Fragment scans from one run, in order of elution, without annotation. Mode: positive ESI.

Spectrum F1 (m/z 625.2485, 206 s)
171.080 14
181.049 100
251.134 15
256.149 13
265.147 30
266.146 14
296.145 13
297.162 14
312.175 15
319.232 15
343.101 13
363.175 13
405.163 14
417.703 13

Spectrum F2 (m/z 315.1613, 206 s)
107.048 46
125.094 46
149.062 43
159.115 43
161.065 52
167.105 43
179.103 60
211.118 47
245.143 52
277.174 52
279.134 55
299.108 50
299.146 100
305.676 45

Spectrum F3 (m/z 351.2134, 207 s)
95.051 23
137.100 17
151.043 20
175.034 15
184.104 14
293.172 15
299.128 16
320.153 13
330.150 15
333.207 14
336.283 14
342.100 13
349.168 17
351.217 100

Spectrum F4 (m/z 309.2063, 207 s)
97.105 85
99.044 100
123.116 78
125.105 69
141.920 80
151.072 84
153.090 79
166.091 65
231.171 86
241.145 70
247.168 67
249.115 86
263.088 71
281.100 98

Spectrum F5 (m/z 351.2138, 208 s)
141.090 8
145.102 8
147.116 7
175.084 8
178.085 8
209.135 9
277.148 8
283.093 8
297.227 8
333.206 9
333.300 9
349.162 11
349.196 8
351.214 100

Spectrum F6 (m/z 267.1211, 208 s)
95.082 46
115.071 36
135.129 39
181.082 43
185.117 38
204.144 39
221.082 42
231.107 40
232.115 46
248.122 36
249.125 49
250.117 54
250.152 48
267.122 100

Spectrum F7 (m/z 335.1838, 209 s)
125.061 20
168.076 19
185.004 19
201.104 16
221.076 17
273.059 19
301.064 16
301.202 16
312.020 18
315.108 17
315.143 16
318.277 16
333.173 17
335.183 100

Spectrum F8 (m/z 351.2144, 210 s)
107.083 10
123.082 10
133.084 11
159.030 10
163.079 10
167.071 10
167.107 10
187.092 10
196.931 11
240.127 10
300.113 11
331.260 10
333.199 14
351.214 100

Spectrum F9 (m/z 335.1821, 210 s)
111.964 41
127.076 39
133.066 39
153.124 54
168.070 44
175.058 43
186.063 39
299.146 41
301.111 41
316.104 44
317.147 46
323.845 46
333.173 84
335.181 100

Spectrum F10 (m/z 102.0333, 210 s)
79.018 100
88.024 97

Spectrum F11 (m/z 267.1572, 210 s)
117.093 56
118.074 46
120.059 59
173.054 60
178.064 46
193.065 45
193.117 62
209.092 51
217.085 49
219.042 56
221.153 52
233.061 62
249.114 77
267.157 100

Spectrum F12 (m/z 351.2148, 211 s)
93.077 15
151.116 14
152.098 17
177.063 16
200.999 16
233.045 16
235.098 19
239.093 14
315.097 15
317.129 14
322.158 15
333.215 18
349.193 18
351.214 100

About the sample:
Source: Homo sapiens
MS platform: maXis
Study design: Skin swabs from a single volunteer were collected at psoriasis lesions and at nearby healthy skin to compare skin metabolites. The design is a pilot observational comparison of lesional versus healthy skin, with blanks and empty swabs.
Sample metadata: material: skin swab; clinical group: healthy; method: C18 reverse phase, ESI positive, maXis; extract: ethanol-water (1:1)
Dataset: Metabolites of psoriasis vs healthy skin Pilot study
